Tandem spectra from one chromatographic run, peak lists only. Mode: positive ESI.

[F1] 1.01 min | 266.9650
Ion m/z = 80.979 82.995 98.988 109.106 122.990 140.998 142.001 142.998
relative abundance = 7 10 64 8 11 100 9 5

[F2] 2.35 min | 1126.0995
Ion m/z = 146.061 147.065 161.097 188.071 189.078 205.098 206.106 875.435 922.010 923.979
relative abundance = 8 4 4 71 17 100 15 4 20 4

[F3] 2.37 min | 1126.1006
Ion m/z = 159.093 188.072 189.075 203.061 205.097 206.095 227.083 676.401 922.003 923.006
relative abundance = 3 55 13 4 100 11 6 3 24 7

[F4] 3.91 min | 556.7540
Ion m/z = 106.052 110.074 120.087 136.079 193.099 215.104 235.121 237.124 238.128 257.138 265.119 283.149 286.146 382.185 383.196 400.163 497.203 499.240
relative abundance = 6 8 9 18 5 5 17 100 28 7 11 5 4 9 9 9 5 4

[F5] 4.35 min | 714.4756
Ion m/z = 102.060 104.056 129.105 136.081 181.095 183.114 185.097 186.125 187.145 201.123 209.087 215.139 229.123 260.107 340.148 373.193 520.257 560.257
relative abundance = 42 19 38 15 17 23 16 15 32 24 14 23 18 100 16 27 13 15

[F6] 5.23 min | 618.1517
Ion m/z = 95.067 104.110 143.121 148.007 159.097 184.070 199.106 230.041 248.922 274.928 284.164 475.990 477.981 540.006 558.020 559.134 560.155 618.154
relative abundance = 13 19 13 18 30 16 13 16 14 13 13 17 15 54 21 49 23 100

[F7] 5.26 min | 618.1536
Ion m/z = 120.087 135.006 175.031 184.072 185.101 213.080 223.094 276.927 373.963 477.976 478.012 502.270 540.010 558.029 559.073 559.149 560.142 618.154
relative abundance = 11 14 11 23 12 12 11 11 12 18 13 11 48 12 12 31 12 100

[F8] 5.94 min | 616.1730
Ion m/z = 135.003 186.129 199.147 202.092 243.017 294.880 307.197 406.214 462.257 463.269 498.172 555.166 557.159 558.081 558.163 559.177 614.159 616.174
relative abundance = 2 2 2 3 2 2 4 3 3 5 3 3 54 3 22 6 3 100

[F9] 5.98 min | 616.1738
Ion m/z = 184.070 498.150 543.142 555.173 556.171 557.082 557.163 558.166 559.159 598.178 614.182 616.176
relative abundance = 2 3 1 2 1 1 52 17 2 2 8 100

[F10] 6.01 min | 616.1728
Ion m/z = 133.105 223.035 298.830 337.271 437.192 438.218 439.193 464.269 485.153 498.161 543.145 544.151 556.169 557.162 558.172 559.164 614.182 616.177
relative abundance = 1 1 1 1 4 2 1 1 1 3 1 1 2 38 11 3 6 100

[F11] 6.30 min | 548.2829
Ion m/z = 91.059 93.076 99.086 104.112 105.071 107.093 109.105 117.071 119.089 120.967 129.057 131.089 133.104 184.074 185.077 186.077 203.182 361.270
relative abundance = 7 6 5 7 7 8 5 6 10 5 9 5 5 100 17 8 5 13

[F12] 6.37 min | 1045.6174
Ion m/z = 104.112 184.074 502.294 520.337 521.340 522.343 523.348 542.318 543.321 544.332 1041.681 1042.683
relative abundance = 6 6 3 100 42 14 2 20 6 4 6 2

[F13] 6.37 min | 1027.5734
Ion m/z = 104.113 184.071 185.077 337.271 354.283 361.266 385.272 502.285 503.291 520.289 520.338 521.294 521.341 522.344 523.329 526.290 527.298 542.315
relative abundance = 42 15 12 8 10 12 13 41 21 12 89 17 100 48 13 73 10 35

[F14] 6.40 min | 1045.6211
Ion m/z = 104.111 105.116 184.075 185.081 503.332 520.270 520.336 521.340 522.285 522.344 523.339 542.320 544.339 545.343 546.341 568.337 1041.673 1042.676
relative abundance = 17 4 11 4 4 3 100 62 3 23 5 10 29 6 3 10 13 4

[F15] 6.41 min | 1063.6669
Ion m/z = 104.112 184.074 483.251 502.329 520.338 521.341 522.343 542.319 543.324 544.337 545.340 546.344 566.320 623.439 1061.655 1063.672
relative abundance = 13 5 4 3 100 25 6 45 13 54 17 3 3 2 12 21

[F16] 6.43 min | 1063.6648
Ion m/z = 104.112 184.074 483.250 484.254 520.337 521.340 522.347 542.319 543.322 544.336 545.340 546.276 546.347 566.322 623.432 647.430 1061.651 1063.674
relative abundance = 24 6 7 2 100 23 6 74 21 38 14 4 3 3 4 3 10 11

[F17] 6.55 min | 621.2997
Ion m/z = 137.065 172.999 184.075 187.154 267.940 305.980 361.264 393.969 413.975 415.986 455.985 475.999 477.989 498.238 540.008 540.990 558.017 559.017
relative abundance = 15 15 75 17 18 24 23 25 16 19 15 23 28 17 100 15 18 23

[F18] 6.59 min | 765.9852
Ion m/z = 104.111 105.115 184.072 459.248 496.335 518.320 519.323 520.327
relative abundance = 31 2 3 12 9 100 24 8

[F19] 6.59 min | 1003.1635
Ion m/z = 103.064 104.111 184.073 496.337 497.269 497.338 498.347 518.318 519.264 519.313 520.329 599.447 991.670 991.780 992.666 993.586 993.673 994.670
relative abundance = 2 11 3 100 3 23 7 32 2 10 3 5 68 2 30 2 16 4

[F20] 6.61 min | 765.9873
Ion m/z = 104.112 105.114 184.074 459.246 496.344 518.220 518.260 518.317 519.321 520.335 764.003
relative abundance = 19 2 7 11 7 4 6 100 29 5 2

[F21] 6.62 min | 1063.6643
Ion m/z = 104.111 184.072 459.241 496.266 496.338 497.332 509.275 518.318 519.320 520.331 521.341 543.321 544.336 567.325 568.338 569.340 570.357 1063.668
relative abundance = 52 8 16 4 43 12 7 100 33 9 4 3 7 6 42 19 7 22

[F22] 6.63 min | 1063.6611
Ion m/z = 104.111 184.071 459.250 460.245 496.338 497.345 509.260 518.322 519.319 520.334 522.358 544.321 546.349 568.330 569.341 570.352 618.247 1063.671
relative abundance = 18 12 10 5 40 7 7 100 26 10 5 4 11 42 16 6 5 14

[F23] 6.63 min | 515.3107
Ion m/z = 104.111 146.984 313.273 459.246 460.248
relative abundance = 38 6 6 100 6

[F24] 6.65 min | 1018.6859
Ion m/z = 104.112 184.074 459.250 496.337 497.333 498.338 518.318 519.320 520.337 521.350 522.355 523.360 542.319 544.354 1014.656 1015.661 1016.671 1018.678
relative abundance = 36 66 20 100 20 12 91 47 24 8 47 15 14 7 14 17 8 18

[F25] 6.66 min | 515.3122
Ion m/z = 86.100 104.111 146.983 184.070 313.273 459.246 460.252
relative abundance = 3 39 11 3 8 100 6

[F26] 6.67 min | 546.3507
Ion m/z = 86.103 98.988 104.111 117.075 121.104 125.003 146.983 173.022 184.074 185.079 339.287 363.286 485.253 546.358
relative abundance = 7 5 22 2 2 5 16 3 100 4 6 2 3 2

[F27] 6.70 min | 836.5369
Ion m/z = 86.083 104.113 105.108 157.065 176.067 184.071 185.081 334.130 459.247 460.237 461.253 518.321 519.323 520.339 524.276 629.163 654.135 780.916
relative abundance = 3 23 3 4 5 10 3 3 19 3 5 100 29 6 3 3 3 3

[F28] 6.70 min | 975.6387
Ion m/z = 104.110 146.983 184.074 263.100 334.183 339.281 372.311 496.338 497.337 498.352 518.316 519.308 522.348 544.341 741.771
relative abundance = 12 6 22 6 5 6 6 100 40 18 19 8 8 8 5

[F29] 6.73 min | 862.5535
Ion m/z = 104.110 184.076 185.081 187.072 206.062 217.083 270.145 313.272 427.273 441.249 485.259 486.258 518.322 519.336 544.334 545.341 546.342 802.365
relative abundance = 42 33 5 4 3 3 4 5 4 4 34 11 8 4 100 37 5 3

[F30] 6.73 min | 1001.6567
Ion m/z = 104.108 184.071 391.203 482.355 483.361 485.251 496.338 504.341 518.314 519.327 520.321 522.351 523.349 523.372 524.311 524.361 544.326 545.328
relative abundance = 11 16 4 9 9 13 5 10 6 5 4 100 22 22 5 6 26 6

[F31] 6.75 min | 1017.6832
Ion m/z = 104.111 154.002 154.129 184.078 496.336 497.339 504.340 518.319 522.296 522.354 523.296 523.358 524.357 543.891 544.336 545.365 870.070 1017.683
relative abundance = 45 6 4 5 98 37 7 9 4 100 5 22 7 4 48 10 4 35

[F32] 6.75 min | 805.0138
Ion m/z = 104.112 105.118 184.074 236.098 382.122 478.334 485.260 486.260 518.331 522.343 523.345 544.335 545.340 546.340 703.187 745.467 801.523 802.536
relative abundance = 24 3 20 3 3 3 5 3 4 7 5 100 31 4 3 4 4 4

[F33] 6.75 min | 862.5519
Ion m/z = 104.112 111.083 123.076 169.134 184.073 185.080 312.205 327.139 329.186 485.261 486.274 506.731 518.320 522.377 536.356 544.335 545.343 678.742
relative abundance = 50 4 4 5 33 5 5 4 5 34 14 5 6 4 4 100 27 6

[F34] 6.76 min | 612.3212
Ion m/z = 86.103 104.110 123.041 146.983 181.085 184.074 185.078 195.097 212.100 230.089 298.010 425.422 463.218 485.260 486.238 486.266 487.272 544.340
relative abundance = 12 32 6 19 6 32 6 7 7 7 6 6 6 100 8 9 12 16

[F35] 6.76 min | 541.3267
Ion m/z = 86.102 104.111 146.984 184.074 339.286 483.246 485.261 486.267
relative abundance = 7 51 7 5 5 2 100 10

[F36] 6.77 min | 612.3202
Ion m/z = 86.101 87.091 104.113 125.061 146.979 184.077 185.078 193.115 249.123 283.210 339.290 462.266 463.271 485.255 486.265 544.262 544.342 545.334
relative abundance = 4 4 6 4 6 100 8 5 4 4 6 5 4 26 7 4 11 5

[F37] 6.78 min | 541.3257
Ion m/z = 86.101 104.112 105.113 146.984 184.074 483.246 485.262 486.267
relative abundance = 2 48 2 9 5 7 100 9

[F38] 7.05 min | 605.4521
Ion m/z = 95.093 117.072 121.107 131.091 143.089 153.091 155.083 163.152 184.075 185.075 191.102 213.164 217.200 293.224 321.212 407.280 443.308 605.454
relative abundance = 7 9 11 10 7 6 8 7 100 8 7 6 6 7 6 7 8 9

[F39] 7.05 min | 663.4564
Ion m/z = 97.073 135.003 165.144 184.075 189.160 203.129 212.094 225.139 313.266 325.211 326.216 327.233 343.222 344.227 345.222 365.221 367.212 475.375
relative abundance = 4 6 4 43 4 3 4 3 4 25 4 5 100 24 7 5 4 4

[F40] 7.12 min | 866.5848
Ion m/z = 135.007 146.986 177.084 184.078 225.098 323.148 353.153 354.996 359.025 487.280 489.293 505.197 544.327 546.351 547.355 548.354 729.534 809.463
relative abundance = 6 11 6 33 6 7 6 6 6 19 6 7 11 100 39 10 8 6

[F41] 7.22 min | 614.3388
Ion m/z = 97.108 104.111 105.111 146.981 184.075 203.003 317.927 341.310 433.302 441.230 465.229 487.280 488.279 505.362 546.354 547.356 557.292 612.368
relative abundance = 5 55 11 18 17 8 6 5 7 7 9 100 35 5 45 11 8 5

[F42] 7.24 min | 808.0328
Ion m/z = 104.111 105.111 184.075 185.077 487.279 488.279 546.351 547.356 548.354 549.352 804.545 805.559
relative abundance = 11 2 29 2 9 2 100 27 8 2 5 5

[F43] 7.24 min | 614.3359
Ion m/z = 86.100 104.110 105.113 130.080 146.986 149.136 169.053 184.083 341.304 378.136 443.249 465.237 466.233 487.223 487.278 488.283 546.358 547.349
relative abundance = 8 40 6 5 12 12 8 10 18 6 5 10 8 9 100 18 12 11

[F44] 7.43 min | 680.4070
Ion m/z = 86.101 137.061 146.982 168.965 184.075 185.078 197.077 223.120 239.085 251.160 255.125 375.008 465.224 499.333 619.226 622.028 677.246 680.416
relative abundance = 10 5 6 5 100 20 5 5 6 5 5 6 9 8 5 8 5 11

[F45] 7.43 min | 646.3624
Ion m/z = 135.003 149.008 162.101 163.061 184.075 185.080 226.904 244.976 264.264 279.978 321.142 357.840 388.949 423.175 463.289 465.227
relative abundance = 7 5 6 5 100 13 5 6 5 7 5 5 5 5 11 7

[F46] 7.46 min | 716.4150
Ion m/z = 95.085 140.067 175.071 184.076 189.089 230.097 288.916 359.033 359.171 398.729 422.333 534.338 657.337 658.341 672.410 682.355 714.417
relative abundance = 6 5 5 100 7 7 6 13 8 7 7 6 7 11 6 6 8

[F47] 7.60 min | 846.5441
Ion m/z = 103.016 135.039 140.071 184.076 185.078 284.003 294.180 357.013 546.917 626.180 732.452 754.320 780.544 807.995 808.055 846.545
relative abundance = 5 7 6 100 14 7 6 9 5 6 6 7 8 14 8 11

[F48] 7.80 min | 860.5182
Ion m/z = 90.047 95.050 123.083 135.001 143.117 184.073 185.081 186.074 207.998 251.941 325.152 359.021 456.993 545.429 601.507 601.539 842.511 860.531
relative abundance = 5 6 5 5 5 100 11 5 7 5 4 8 4 5 5 8 5 10

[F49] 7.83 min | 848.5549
Ion m/z = 101.099 104.111 129.098 133.088 177.112 181.035 184.076 185.079 283.148 393.301 476.279 521.313 666.505 667.671 670.439 792.446 828.536 846.551
relative abundance = 6 5 5 7 10 5 100 15 5 5 6 5 8 5 5 5 5 7

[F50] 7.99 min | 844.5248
Ion m/z = 103.077 133.092 135.004 135.080 155.015 175.098 184.075 185.073 205.153 232.069 252.178 253.161 261.040 339.288 354.238 485.110 486.857 842.500
relative abundance = 7 11 10 8 6 5 100 7 5 6 7 6 7 6 6 9 6 6

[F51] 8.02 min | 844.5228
Ion m/z = 137.054 184.074 185.076 197.085 213.134 219.113 275.081 293.128 410.258 430.864 542.469 594.372 646.394 713.377 826.541 840.608 842.554 844.528
relative abundance = 5 100 6 5 8 5 5 5 6 5 5 5 5 5 5 5 7 12

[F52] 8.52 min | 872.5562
Ion m/z = 113.061 148.105 177.125 184.074 185.076 204.090 226.925 235.168 267.999 470.203 691.455 698.552 804.563 870.628
relative abundance = 5 6 7 100 9 8 6 6 5 7 7 6 6 7

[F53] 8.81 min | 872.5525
Ion m/z = 85.073 137.133 143.083 177.113 184.076 185.080 186.088 191.125 205.147 207.066 251.085 287.069 515.230 670.474 693.475 815.429 854.564 870.614
relative abundance = 6 6 7 9 100 7 7 14 6 8 8 6 6 7 6 13 9 6

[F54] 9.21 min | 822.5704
Ion m/z = 131.102 133.085 146.982 177.111 184.074 185.080 186.082 191.126 193.121 238.150 271.148 641.489 694.511 753.572 754.583 756.541 757.535 820.533
relative abundance = 5 7 5 14 100 7 13 8 4 5 4 4 6 5 5 7 6 5

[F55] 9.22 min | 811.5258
Ion m/z = 146.985 184.074 185.077 627.458 628.461 629.467 751.449 752.458 753.458 811.530
relative abundance = 2 100 6 14 6 3 13 7 2 5

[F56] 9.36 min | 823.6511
Ion m/z = 89.064 147.112 177.109 184.075 185.076 191.125 192.131 199.091 423.322 424.324 425.331 441.332 442.336 643.528 694.497 753.575 820.511 821.528
relative abundance = 11 6 6 100 11 6 5 6 82 27 9 34 10 5 6 6 8 5

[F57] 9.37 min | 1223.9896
Ion m/z = 143.047 423.319 424.323 425.333 441.332 442.337 464.342 782.521 806.567 807.555 823.655 824.654 826.676
relative abundance = 2 100 21 5 33 8 3 2 2 2 16 8 2

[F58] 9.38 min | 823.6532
Ion m/z = 87.049 89.064 129.091 133.086 145.122 146.986 184.074 189.151 205.153 235.150 249.172 423.320 424.322 441.331 442.340 753.586 755.578 767.490
relative abundance = 4 7 4 7 4 9 100 5 4 7 6 71 26 29 9 5 5 5

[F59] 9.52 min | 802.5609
Ion m/z = 89.063 103.079 121.102 133.088 146.982 164.993 184.074 185.076 191.131 192.133 491.280 599.489 601.519 621.477 623.501 743.489 747.486 800.538
relative abundance = 4 5 5 11 32 5 100 6 15 4 4 5 12 6 33 6 16 4

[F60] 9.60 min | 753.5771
Ion m/z = 129.095 146.985 184.074 213.112 363.287 364.259 389.301 390.304 549.493 551.505 570.523 571.466 571.520 694.514 695.457 695.512 697.475 753.588
relative abundance = 8 44 100 9 11 13 44 18 10 7 28 9 12 32 7 15 9 13

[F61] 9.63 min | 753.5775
Ion m/z = 107.090 121.106 133.090 146.985 184.074 363.283 364.261 364.292 389.302 390.303 570.518 571.477 571.530 572.473 573.482 694.513 695.515 753.579
relative abundance = 12 9 10 39 100 11 12 8 45 15 28 9 11 11 7 33 17 13

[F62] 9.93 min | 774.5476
Ion m/z = 131.109 145.106 145.999 147.102 164.012 184.075 185.080 195.102 199.099 200.138 205.146 213.111 227.131 385.272 611.565 633.533 731.492 774.539
relative abundance = 4 4 4 8 11 100 9 4 4 4 4 4 4 15 6 6 5 6

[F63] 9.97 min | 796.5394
Ion m/z = 89.064 90.987 107.091 123.119 139.079 139.116 164.011 177.112 184.075 189.151 203.132 207.136 228.126 270.985 613.472 614.493 738.472 756.517
relative abundance = 11 5 6 4 5 5 18 5 100 4 5 5 6 6 11 7 12 7

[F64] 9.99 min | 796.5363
Ion m/z = 103.076 120.967 135.004 137.058 146.987 147.104 164.007 173.156 184.075 185.077 257.133 377.247 378.307 487.226 563.353 613.473 737.465 755.495
relative abundance = 8 10 6 8 9 9 13 7 100 11 11 6 7 12 6 14 8 8

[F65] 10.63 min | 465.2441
Ion m/z = 90.981 123.050 132.993 135.006 137.096 158.966 177.090 179.107 181.086 182.089 195.101 237.112 295.160 305.138 463.239 463.304 463.341 465.245
relative abundance = 27 12 17 100 10 18 12 13 16 15 12 21 10 11 10 14 12 25

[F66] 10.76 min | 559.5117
Ion m/z = 135.006 141.092 152.045 153.058 162.996 165.086 175.037 176.063 216.923 226.949 255.119 263.124 287.085 288.999 422.234 503.337 557.497 559.513
relative abundance = 7 6 7 6 8 6 6 10 8 13 8 6 9 7 6 6 11 100

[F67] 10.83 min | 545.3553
Ion m/z = 134.976 135.004 139.113 176.070 177.014 178.020 205.048 209.078 217.927 247.140 267.122 270.982 335.105 433.298 543.461 545.356
relative abundance = 5 23 5 5 100 6 7 5 5 4 5 12 5 5 5 16

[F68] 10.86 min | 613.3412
Ion m/z = 106.077 135.005 144.042 177.014 178.020 196.061 199.000 205.084 237.106 251.127 270.985 282.274 283.263 309.332 326.155 545.351 546.360 547.364
relative abundance = 7 11 5 87 12 5 5 5 11 7 9 7 9 5 6 100 33 5

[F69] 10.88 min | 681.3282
Ion m/z = 123.079 135.011 158.963 177.017 178.016 181.082 193.088 198.998 237.112 253.141 270.973 309.125 545.287 545.356 546.348 547.357 549.294 551.329
relative abundance = 7 13 8 79 15 9 12 10 10 8 14 8 7 100 18 12 7 13

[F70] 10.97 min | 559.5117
Ion m/z = 135.004 147.042 161.018 176.068 189.010 208.179 211.128 219.026 235.134 253.101 259.131 271.114 290.219 291.152 349.206 367.212 557.491 559.513
relative abundance = 5 5 7 5 7 6 6 7 6 5 5 6 5 9 5 5 12 100

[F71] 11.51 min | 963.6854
Ion m/z = 144.072 165.130 171.106 193.083 205.147 209.077 211.094 277.133 292.981 333.191 379.216 562.282 702.509 796.552 959.662 960.712 961.671 963.689
relative abundance = 6 6 6 9 6 6 6 6 5 6 6 6 7 6 6 7 71 100

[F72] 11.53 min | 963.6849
Ion m/z = 158.964 183.136 226.950 269.151 293.129 295.115 339.143 354.195 431.345 431.911 552.308 651.457 652.476 683.449 781.687 959.654 961.674 963.691
relative abundance = 5 5 6 6 4 9 4 5 5 5 4 7 6 5 5 4 67 100

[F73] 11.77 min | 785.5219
Ion m/z = 134.022 137.056 146.986 181.088 184.074 185.077 197.081 211.093 226.947 239.081 298.969 313.028 438.206 715.511 717.529 719.543 783.560 783.680
relative abundance = 9 6 7 7 100 8 7 5 6 6 5 7 6 7 32 7 14 5

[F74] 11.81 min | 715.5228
Ion m/z = 163.080 164.921 179.114 184.079 195.106 266.103 299.280 333.204 335.223 351.176 369.201 370.192 397.186 405.327 423.336 511.258 655.475 713.378
relative abundance = 33 32 32 32 36 33 33 83 100 41 34 33 33 51 40 34 32 41

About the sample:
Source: Mus musculus
Mass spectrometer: maXis 4G
Study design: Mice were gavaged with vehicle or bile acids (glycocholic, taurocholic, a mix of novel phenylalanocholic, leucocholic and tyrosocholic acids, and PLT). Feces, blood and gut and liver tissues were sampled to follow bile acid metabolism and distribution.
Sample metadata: treatment: taurocholic acid gavage; material: blood; extract: methanol-water (7:3)
Project: Bile acids gavage experiment
Tags: bile acids, mice
MassIVE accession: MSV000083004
